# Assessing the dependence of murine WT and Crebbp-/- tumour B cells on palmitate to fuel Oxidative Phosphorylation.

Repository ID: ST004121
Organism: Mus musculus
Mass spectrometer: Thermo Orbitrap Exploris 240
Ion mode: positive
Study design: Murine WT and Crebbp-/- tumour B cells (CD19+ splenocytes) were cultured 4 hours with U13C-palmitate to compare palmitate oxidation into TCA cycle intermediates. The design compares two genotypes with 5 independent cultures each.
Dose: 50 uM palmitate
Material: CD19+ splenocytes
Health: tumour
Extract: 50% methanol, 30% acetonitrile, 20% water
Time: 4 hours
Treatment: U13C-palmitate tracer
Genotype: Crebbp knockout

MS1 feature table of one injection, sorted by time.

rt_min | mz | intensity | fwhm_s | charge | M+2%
0.11 | 103.087 | 9.6e5 | 3 | - | -
0.11 | 98.071 | 9.2e5 | 3 | - | -
0.11 | 124.087 | 3.1e5 | 3 | - | -
0.11 | 110.071 | 1.2e5 | 5 | - | -
0.16 | 194.085 | 9.0e5 | 6 | - | -
0.18 | 95.061 | 8.8e5 | 5 | - | -
0.23 | 212.089 | 2.1e5 | 28 | - | -
0.26 | 95.061 | 8.9e5 | 4 | - | -
0.26 | 194.085 | 8.8e5 | 10 | - | -
0.30 | 103.087 | 9.7e5 | 4 | - | -
0.30 | 124.087 | 3.6e5 | 4 | - | -
0.30 | 101.071 | 2.1e5 | 4 | - | -
0.30 | 126.103 | 1.4e5 | 4 | - | -
0.30 | 97.076 | 7.6e4 | 11 | - | -
0.30 | 87.055 | 6.6e4 | 18 | - | -
0.34 | 95.061 | 9.0e5 | 6 | - | -
0.37 | 172.072 | 9.2e4 | 9 | - | -
0.37 | 383.160 | 5.7e4 | 10 | - | -
0.43 | 95.061 | 9.0e5 | 7 | - | -
0.45 | 85.076 | 7.7e5 | 3 | - | -
0.45 | 103.087 | 5.5e5 | 3 | - | -
0.45 | 101.071 | 1.6e5 | 4 | - | -
0.45 | 213.101 | 8.1e4 | 11 | - | -
0.46 | 194.085 | 8.5e5 | 7 | - | -
0.46 | 536.141 | 5.2e4 | 62 | - | -
0.54 | 194.085 | 8.6e5 | 6 | - | -
0.59 | 95.061 | 1.1e6 | 8 | - | -
0.61 | 194.085 | 1.1e6 | 15 | - | -
0.61 | 212.089 | 2.6e5 | 18 | - | -
0.67 | 212.099 | 5.8e5 | 5 | - | -
0.72 | 212.088 | 2.7e5 | 23 | - | -
0.88 | 186.124 | 4.0e5 | 10 | - | -
0.90 | 85.076 | 2.6e5 | 4 | - | -
0.90 | 103.087 | 2.4e5 | 4 | - | -
0.91 | 194.085 | 9.1e5 | 11 | - | -
0.95 | 657.256 | 9.5e4 | 47 | - | -
0.98 | 103.087 | 8.0e5 | 4 | - | -
0.98 | 182.190 | 6.6e5 | 50 | 1 | -
0.98 | 98.071 | 3.2e5 | 4 | - | -
0.98 | 101.071 | 2.2e5 | 4 | - | -
0.98 | 212.090 | 2.1e5 | 9 | - | -
0.98 | 124.087 | 1.3e5 | 6 | - | -
0.98 | 122.071 | 8.7e4 | 5 | - | -
1.01 | 95.061 | 9.2e5 | 19 | - | -
1.01 | 212.099 | 6.4e5 | 4 | - | -
1.09 | 95.061 | 9.6e5 | 13 | - | -
1.09 | 195.121 | 8.9e4 | 52 | - | -
1.12 | 212.100 | 5.2e5 | 7 | - | -
1.12 | 212.103 | 2.8e5 | 8 | - | -
1.12 | 237.196 | 9.3e4 | 24 | - | -
1.15 | 214.099 | 4.5e5 | 8 | - | -
1.15 | 318.170 | 5.9e4 | 5 | - | -
1.15 | 361.176 | 5.8e4 | 5 | - | -
1.17 | 792.575 | 9.4e5 | 4 | 1 | -
1.17 | 280.121 | 3.1e5 | 8 | - | -
1.17 | 422.185 | 2.2e5 | 6 | - | -
1.17 | 505.222 | 1.6e5 | 5 | - | -
1.17 | 438.179 | 1.3e5 | 3 | - | -
1.17 | 421.200 | 1.2e5 | 5 | - | -
1.17 | 410.184 | 7.2e4 | 4 | - | -
1.17 | 615.262 | 6.3e4 | 5 | - | -
1.18 | 782.613 | 9.6e5 | 5 | 1 | -
1.18 | 577.519 | 6.1e5 | 6 | - | -
1.18 | 800.674 | 4.4e5 | 5 | - | -
1.18 | 816.576 | 3.6e5 | 5 | - | -
1.18 | 212.090 | 3.2e5 | 8 | - | -
1.18 | 798.667 | 2.9e5 | 5 | - | -
1.18 | 852.597 | 2.7e5 | 8 | 1 | -
1.18 | 625.520 | 2.6e5 | 9 | - | -
1.18 | 339.289 | 2.0e5 | 5 | - | -
1.18 | 380.174 | 1.5e5 | 6 | - | -
1.18 | 864.574 | 1.4e5 | 5 | - | -
1.20 | 627.535 | 9.5e5 | 7 | 1 | -
1.20 | 834.529 | 7.3e5 | 6 | 1 | -
1.20 | 887.565 | 6.5e5 | 6 | 1 | -
1.20 | 760.514 | 6.2e5 | 8 | 1 | -
1.20 | 810.529 | 6.1e5 | 6 | 1 | -
1.20 | 892.614 | 5.7e5 | 7 | 1 | -
1.20 | 786.529 | 5.2e5 | 9 | 1 | 103
1.20 | 84.286 | 5.0e5 | 3 | - | -
1.20 | 880.591 | 4.9e5 | 7 | 1 | -
1.20 | 86.952 | 4.7e5 | 3 | - | -
1.20 | 92.950 | 4.6e5 | 6 | - | -
1.20 | 824.566 | 4.5e5 | 8 | - | -
1.20 | 784.513 | 4.3e5 | 9 | 1 | -
1.20 | 854.605 | 3.3e5 | 6 | - | -
1.20 | 603.536 | 2.1e5 | 4 | - | -
1.20 | 93.061 | 2.0e5 | 5 | - | -
1.20 | 734.498 | 1.9e5 | 9 | - | -
1.20 | 87.616 | 1.8e5 | 5 | - | -
1.20 | 593.573 | 1.6e5 | 4 | - | -
1.20 | 863.564 | 1.5e5 | 6 | - | -
1.20 | 888.597 | 1.5e5 | 4 | - | -
1.21 | 772.528 | 3.4e5 | 18 | - | -
1.21 | 885.549 | 3.1e5 | 5 | - | -
1.21 | 599.504 | 2.5e5 | 8 | - | -
1.21 | 828.598 | 2.3e5 | 6 | - | -
1.21 | 830.606 | 1.9e5 | 5 | - | -
1.21 | 826.583 | 1.6e5 | 5 | - | -
1.23 | 670.468 | 8.4e5 | 11 | 1 | -
1.23 | 766.598 | 5.4e5 | 15 | - | -
1.23 | 698.499 | 4.4e5 | 8 | 1 | -
1.23 | 770.628 | 3.7e5 | 22 | - | -
1.23 | 628.196 | 3.0e5 | 6 | - | -
1.23 | 538.520 | 2.9e5 | 16 | - | -
1.23 | 84.947 | 2.7e5 | 14 | - | -
1.24 | 72.704 | 1.1e6 | 10 | - | -
1.24 | 610.185 | 7.8e5 | 12 | 1 | 32
1.24 | 805.558 | 7.4e5 | 15 | - | -
1.24 | 70.927 | 6.6e5 | 8 | - | -
1.24 | 856.585 | 5.4e5 | 16 | - | -
1.24 | 862.632 | 4.6e5 | 17 | - | -
1.24 | 662.573 | 4.1e5 | 11 | - | -
1.24 | 83.170 | 3.7e5 | 17 | - | -
1.24 | 72.815 | 3.5e5 | 10 | - | -
1.24 | 702.214 | 3.1e5 | 6 | - | -
1.24 | 85.395 | 3.0e5 | 18 | - | -
1.24 | 371.101 | 2.7e5 | 5 | - | -
1.24 | 822.600 | 2.7e5 | 13 | - | -
1.24 | 738.508 | 2.1e5 | 8 | - | -
1.24 | 83.281 | 1.8e5 | 7 | - | -
1.24 | 85.172 | 1.7e5 | 8 | - | -
1.24 | 776.233 | 1.5e5 | 4 | - | -
1.26 | 536.166 | 9.4e5 | 10 | 1 | 23
1.26 | 854.570 | 7.0e5 | 13 | - | -
1.26 | 727.548 | 7.0e5 | 14 | - | -
1.26 | 797.589 | 6.7e5 | 19 | - | -
1.26 | 425.775 | 5.2e5 | 6 | - | -
1.26 | 755.542 | 4.5e5 | 17 | - | -
1.26 | 81.619 | 4.0e5 | 13 | - | -
1.26 | 684.203 | 3.3e5 | 25 | 1 | -
1.26 | 89.842 | 3.2e5 | 17 | - | -
1.26 | 480.157 | 3.2e5 | 5 | - | -
1.26 | 554.176 | 3.1e5 | 14 | - | -
1.26 | 785.608 | 3.1e5 | 5 | - | -
1.26 | 879.578 | 3.0e5 | 7 | - | -
1.26 | 742.596 | 2.6e5 | 19 | - | -
1.26 | 773.532 | 2.5e5 | 9 | - | -
1.26 | 714.507 | 2.3e5 | 11 | - | -
1.26 | 88.062 | 2.1e5 | 11 | - | -
1.26 | 83.618 | 2.0e5 | 7 | - | -
1.26 | 86.728 | 1.9e5 | 7 | - | -
1.27 | 743.543 | 9.4e5 | 17 | - | -
1.27 | 858.601 | 8.3e5 | 14 | 1 | -
1.27 | 89.955 | 7.3e5 | 15 | - | -
1.27 | 816.592 | 6.2e5 | 13 | - | -
1.27 | 90.178 | 5.0e5 | 5 | - | -
1.27 | 628.552 | 3.7e5 | 10 | - | -
1.27 | 90.066 | 3.3e5 | 18 | - | -
1.27 | 812.656 | 3.1e5 | 17 | - | -
1.27 | 830.672 | 3.0e5 | 15 | - | -
1.27 | 92.734 | 3.0e5 | 6 | - | -
1.27 | 789.526 | 2.8e5 | 10 | - | -
1.27 | 351.243 | 2.6e5 | 8 | - | -
1.27 | 83.394 | 2.1e5 | 13 | - | -
1.27 | 87.838 | 1.8e5 | 8 | - | -
1.29 | 82.956 | 9.9e5 | 5 | - | -
1.29 | 87.288 | 9.0e5 | 6 | - | -
1.29 | 705.526 | 5.8e5 | 13 | - | -
1.29 | 88.290 | 5.2e5 | 9 | - | -
1.29 | 89.731 | 4.1e5 | 15 | - | -
1.29 | 857.589 | 3.6e5 | 13 | - | -
1.29 | 840.642 | 3.2e5 | 16 | - | -
1.29 | 189.643 | 3.0e5 | 7 | - | -
1.29 | 628.183 | 2.9e5 | 9 | - | -
1.29 | 90.956 | 2.9e5 | 15 | - | -
1.29 | 88.066 | 2.9e5 | 13 | - | -
1.29 | 804.592 | 2.8e5 | 12 | - | -
1.29 | 449.185 | 2.7e5 | 13 | - | -
1.29 | 92.510 | 2.7e5 | 15 | - | -
1.29 | 91.627 | 1.7e5 | 8 | - | -
1.29 | 88.848 | 1.7e5 | 10 | - | -
1.29 | 82.281 | 1.5e5 | 8 | - | -
1.30 | 795.575 | 9.4e5 | 15 | - | -
1.30 | 89.619 | 9.3e5 | 15 | - | -
1.30 | 532.278 | 7.0e5 | 16 | 1 | -
1.30 | 860.617 | 6.8e5 | 15 | 1 | -
1.30 | 728.560 | 6.1e5 | 18 | - | -
1.30 | 764.598 | 4.4e5 | 16 | - | -
1.30 | 786.651 | 4.2e5 | 11 | - | -
1.30 | 731.578 | 4.0e5 | 20 | - | -
1.30 | 820.585 | 3.9e5 | 13 | 1 | -
1.30 | 678.508 | 3.6e5 | 11 | - | -
1.30 | 723.596 | 3.3e5 | 19 | - | -
1.30 | 779.542 | 3.2e5 | 8 | - | -
1.30 | 88.401 | 2.8e5 | 16 | - | -
1.30 | 771.632 | 2.6e5 | 15 | - | -
1.30 | 761.647 | 1.6e5 | 5 | - | -
1.32 | 802.655 | 1.1e6 | 17 | 1 | 89
1.32 | 90.067 | 1.1e6 | 17 | - | -
1.32 | 719.544 | 7.6e5 | 18 | - | -
1.32 | 766.576 | 7.4e5 | 14 | - | -
1.32 | 773.590 | 6.7e5 | 15 | - | -
1.32 | 88.736 | 6.0e5 | 16 | - | -
1.32 | 84.733 | 5.5e5 | 17 | - | -
1.32 | 855.574 | 4.7e5 | 11 | - | -
1.32 | 735.636 | 4.6e5 | 15 | - | -
1.32 | 737.579 | 4.5e5 | 18 | - | -
1.32 | 391.325 | 3.9e5 | 14 | - | -
1.32 | 690.507 | 3.6e5 | 16 | 1 | -
1.32 | 78.504 | 3.3e5 | 16 | - | -
1.32 | 389.112 | 3.2e5 | 10 | - | -
1.32 | 84.062 | 2.8e5 | 14 | - | -
1.32 | 438.379 | 2.8e5 | 6 | - | -
1.32 | 791.627 | 2.7e5 | 9 | - | -
1.32 | 374.299 | 2.3e5 | 7 | - | -
1.32 | 195.644 | 2.3e5 | 12 | - | -
1.32 | 83.179 | 2.3e5 | 12 | - | -
1.32 | 84.963 | 1.8e5 | 7 | - | -
1.32 | 554.574 | 1.8e5 | 7 | - | -
1.33 | 770.565 | 8.3e5 | 19 | - | -
1.33 | 704.559 | 7.1e5 | 22 | - | -
1.33 | 76.286 | 6.1e5 | 5 | - | -
1.33 | 779.650 | 5.2e5 | 16 | - | -
1.33 | 744.643 | 5.1e5 | 18 | - | -
1.33 | 734.627 | 4.6e5 | 14 | - | -
1.33 | 790.576 | 4.4e5 | 18 | 1 | -
1.33 | 864.648 | 3.9e5 | 16 | - | -
1.33 | 226.993 | 3.6e5 | 18 | - | -
1.33 | 816.554 | 3.5e5 | 14 | - | -
1.33 | 86.069 | 3.1e5 | 13 | - | -
1.33 | 415.342 | 2.5e5 | 7 | - | -
1.33 | 819.573 | 2.3e5 | 10 | - | -
1.33 | 90.290 | 2.2e5 | 10 | - | -
1.33 | 91.403 | 1.9e5 | 7 | - | -
1.35 | 823.640 | 1.0e6 | 12 | - | -
1.35 | 781.596 | 9.9e5 | 15 | - | -
1.35 | 87.288 | 9.7e5 | 9 | - | -
1.35 | 784.643 | 9.4e5 | 18 | - | -
1.35 | 754.540 | 8.8e5 | 17 | - | -
1.35 | 81.619 | 8.0e5 | 16 | - | -
1.35 | 87.512 | 7.8e5 | 9 | - | -
1.35 | 742.575 | 6.4e5 | 14 | - | -
1.35 | 778.540 | 5.9e5 | 14 | - | -
1.35 | 85.399 | 4.0e5 | 15 | - | -
1.35 | 190.148 | 3.7e5 | 17 | - | -
1.35 | 81.731 | 3.4e5 | 17 | - | -
1.35 | 852.664 | 2.6e5 | 12 | - | -
1.35 | 848.653 | 2.4e5 | 8 | - | -
1.35 | 119.087 | 2.3e5 | 14 | - | -
1.35 | 90.291 | 2.2e5 | 13 | - | -
1.35 | 196.147 | 1.8e5 | 8 | - | -
1.37 | 705.584 | 1.0e6 | 13 | 1 | -
1.37 | 793.696 | 9.8e5 | 13 | - | -
1.37 | 373.295 | 9.1e5 | 12 | - | -
1.37 | 783.636 | 5.8e5 | 17 | - | -
1.37 | 86.293 | 5.7e5 | 18 | - | -
1.37 | 387.311 | 5.1e5 | 16 | - | -
1.37 | 87.175 | 4.4e5 | 17 | - | -
1.37 | 184.073 | 4.4e5 | 16 | - | -
1.37 | 717.615 | 4.2e5 | 17 | - | -
1.37 | 791.690 | 4.0e5 | 16 | - | -
1.37 | 405.321 | 3.9e5 | 14 | - | -
1.37 | 85.187 | 3.7e5 | 18 | - | -
1.37 | 87.399 | 3.7e5 | 18 | - | -
1.37 | 82.732 | 3.6e5 | 16 | - | -
1.37 | 689.584 | 3.0e5 | 14 | - | -
1.37 | 810.682 | 2.4e5 | 11 | - | -
1.38 | 355.284 | 1.1e6 | 10 | 1 | -
1.38 | 119.085 | 9.2e5 | 15 | - | -
1.38 | 701.560 | 8.3e5 | 13 | 1 | -
1.38 | 392.288 | 8.1e5 | 17 | - | -
1.38 | 81.507 | 7.3e5 | 17 | - | -
1.38 | 348.311 | 6.5e5 | 21 | - | -
1.38 | 458.235 | 5.1e5 | 15 | - | -
1.38 | 78.175 | 5.1e5 | 16 | - | -
1.38 | 771.573 | 4.2e5 | 15 | - | -
1.38 | 700.572 | 4.0e5 | 16 | - | -
1.38 | 729.563 | 3.9e5 | 16 | - | -
1.38 | 809.652 | 3.9e5 | 13 | - | -
1.38 | 692.559 | 3.9e5 | 17 | - | -
1.38 | 357.300 | 3.4e5 | 11 | - | -
1.38 | 461.273 | 3.3e5 | 10 | - | -
1.38 | 209.154 | 3.2e5 | 16 | - | -
1.38 | 108.060 | 2.8e5 | 11 | - | -
1.38 | 854.684 | 2.8e5 | 16 | - | -
1.38 | 550.308 | 2.7e5 | 18 | - | -
1.38 | 87.624 | 2.3e5 | 16 | - | -
1.40 | 774.601 | 1.1e6 | 15 | 1 | -
1.40 | 450.379 | 8.2e5 | 15 | 1 | -
1.40 | 327.008 | 7.7e5 | 12 | - | -
1.40 | 329.005 | 7.6e5 | 10 | - | -
1.40 | 331.284 | 7.6e5 | 21 | - | -
1.40 | 730.574 | 6.6e5 | 13 | - | -
1.40 | 702.544 | 6.4e5 | 17 | 1 | -
1.40 | 810.659 | 6.1e5 | 15 | - | -
1.40 | 798.533 | 5.5e5 | 11 | 1 | -
1.40 | 83.068 | 4.9e5 | 18 | - | -
1.40 | 295.118 | 4.9e5 | 9 | - | -
1.40 | 437.194 | 4.5e5 | 20 | - | -
1.40 | 149.023 | 4.0e5 | 16 | - | -
1.40 | 84.620 | 3.1e5 | 17 | - | -
1.40 | 135.080 | 3.0e5 | 7 | - | -
1.40 | 689.560 | 2.8e5 | 6 | - | -
1.40 | 729.591 | 2.8e5 | 14 | - | -
1.40 | 473.265 | 2.6e5 | 6 | - | -
1.40 | 87.623 | 2.0e5 | 17 | - | -
1.40 | 700.528 | 2.0e5 | 8 | - | -
1.40 | 740.558 | 1.9e5 | 15 | - | -
1.40 | 79.842 | 1.9e5 | 9 | - | -
1.40 | 76.175 | 1.8e5 | 12 | - | -
1.41 | 822.641 | 9.5e5 | 17 | - | -
1.41 | 79.401 | 7.0e5 | 16 | - | -
1.41 | 732.615 | 7.0e5 | 14 | - | -
1.41 | 785.651 | 6.8e5 | 19 | 1 | -
1.41 | 658.542 | 6.7e5 | 15 | - | -
1.41 | 387.193 | 6.6e5 | 15 | - | -
1.41 | 397.201 | 6.6e5 | 10 | - | -
1.41 | 760.540 | 6.4e5 | 17 | - | -
1.41 | 719.561 | 5.8e5 | 6 | - | -
1.41 | 249.206 | 5.7e5 | 15 | - | -
1.41 | 720.633 | 5.5e5 | 13 | - | -
1.41 | 732.589 | 5.3e5 | 9 | - | -
1.41 | 734.679 | 4.3e5 | 15 | - | -
1.41 | 313.274 | 3.9e5 | 23 | - | -
1.41 | 716.559 | 3.6e5 | 19 | - | -
1.41 | 375.311 | 3.6e5 | 9 | - | -
1.41 | 805.666 | 3.4e5 | 17 | - | -
1.41 | 675.544 | 3.2e5 | 10 | - | -
1.41 | 83.403 | 3.2e5 | 17 | - | -
1.41 | 760.528 | 3.0e5 | 11 | - | -
1.41 | 856.693 | 2.9e5 | 20 | - | -
1.41 | 817.595 | 2.4e5 | 7 | - | -
1.41 | 350.327 | 2.3e5 | 12 | - | -
1.43 | 243.183 | 1.1e6 | 12 | 2 | -
1.43 | 741.640 | 1.0e6 | 18 | - | -
1.43 | 829.665 | 9.5e5 | 17 | - | -
1.43 | 76.286 | 8.5e5 | 12 | - | -
1.43 | 691.530 | 6.5e5 | 10 | - | -
1.43 | 771.505 | 5.6e5 | 14 | 1 | -
1.43 | 404.220 | 4.0e5 | 7 | - | -
1.43 | 374.307 | 3.5e5 | 16 | - | -
1.43 | 743.579 | 3.3e5 | 15 | - | -
1.43 | 76.398 | 3.0e5 | 16 | - | -
1.43 | 394.353 | 3.0e5 | 11 | - | -
1.43 | 79.512 | 2.7e5 | 15 | - | -
1.43 | 608.386 | 2.7e5 | 6 | - | -
1.43 | 78.287 | 2.3e5 | 12 | - | -
1.43 | 79.290 | 1.9e5 | 11 | - | -
1.44 | 207.159 | 1.1e6 | 6 | - | -
1.44 | 460.270 | 9.8e5 | 15 | - | -
1.44 | 815.637 | 6.7e5 | 20 | 1 | -
1.44 | 679.569 | 3.6e5 | 12 | - | -
1.44 | 705.562 | 3.5e5 | 17 | - | -
1.44 | 441.208 | 3.0e5 | 17 | - | -
1.44 | 388.197 | 2.9e5 | 8 | - | -
1.44 | 748.585 | 2.3e5 | 19 | - | -
1.46 | 226.996 | 2.0e5 | 10 | - | -
1.47 | 81.395 | 1.1e6 | 7 | - | -
1.47 | 228.196 | 1.0e6 | 13 | - | -
1.47 | 82.956 | 8.7e5 | 4 | - | -
1.47 | 494.324 | 4.2e5 | 7 | - | -
1.47 | 440.314 | 2.2e5 | 6 | - | -
1.47 | 413.307 | 2.0e5 | 4 | - | -
1.49 | 163.133 | 9.5e5 | 6 | - | -
1.49 | 426.358 | 7.2e5 | 11 | 1 | -
1.49 | 244.191 | 5.4e5 | 9 | - | -
1.49 | 376.342 | 4.5e5 | 24 | - | -
1.49 | 454.293 | 4.4e5 | 7 | - | -
1.49 | 544.340 | 4.4e5 | 12 | - | -
1.49 | 158.154 | 3.6e5 | 11 | - | -
1.49 | 239.128 | 2.5e5 | 14 | - | -
1.49 | 438.298 | 2.1e5 | 10 | - | -
1.49 | 213.149 | 2.1e5 | 7 | - | -
1.49 | 167.107 | 1.9e5 | 17 | - | -
1.49 | 217.107 | 1.6e5 | 12 | - | -
1.49 | 779.542 | 1.6e5 | 6 | - | -
1.50 | 226.180 | 5.6e5 | 7 | - | -
1.50 | 476.307 | 5.6e5 | 5 | - | -
1.50 | 428.374 | 3.8e5 | 10 | - | -
1.50 | 564.359 | 3.3e5 | 6 | - | -
1.50 | 550.387 | 2.6e5 | 8 | - | -
1.50 | 227.164 | 2.5e5 | 9 | - | -
1.50 | 242.175 | 2.3e5 | 12 | - | -
1.50 | 414.380 | 2.0e5 | 6 | - | -
1.50 | 211.133 | 1.3e5 | 7 | - | -
1.52 | 372.311 | 1.1e6 | 8 | - | -
1.52 | 512.394 | 1.1e6 | 9 | - | -
1.52 | 482.324 | 9.1e5 | 10 | - | -
1.52 | 480.345 | 5.1e5 | 9 | - | -
1.52 | 508.376 | 5.0e5 | 11 | - | -
1.52 | 432.280 | 4.6e5 | 6 | - | -
1.52 | 398.327 | 4.6e5 | 10 | - | -
1.52 | 199.113 | 2.6e5 | 6 | - | -
1.52 | 384.221 | 2.5e5 | 19 | - | -
1.52 | 733.618 | 2.3e5 | 12 | - | -
1.52 | 520.341 | 2.2e5 | 5 | - | -
1.52 | 415.393 | 2.2e5 | 6 | - | -
1.52 | 253.155 | 2.1e5 | 14 | - | -
1.53 | 388.254 | 5.5e5 | 5 | - | -
1.53 | 196.154 | 3.6e5 | 4 | - | -
1.53 | 546.355 | 3.0e5 | 12 | - | -
1.53 | 172.133 | 2.7e5 | 6 | - | -
1.53 | 180.102 | 2.4e5 | 15 | - | -
1.53 | 537.166 | 1.9e5 | 6 | - | -
1.55 | 193.143 | 1.1e6 | 5 | - | -
1.55 | 371.327 | 3.6e5 | 6 | - | -
1.55 | 226.144 | 3.4e5 | 6 | - | -
1.55 | 468.309 | 3.0e5 | 5 | - | -
1.55 | 386.358 | 2.7e5 | 6 | - | -
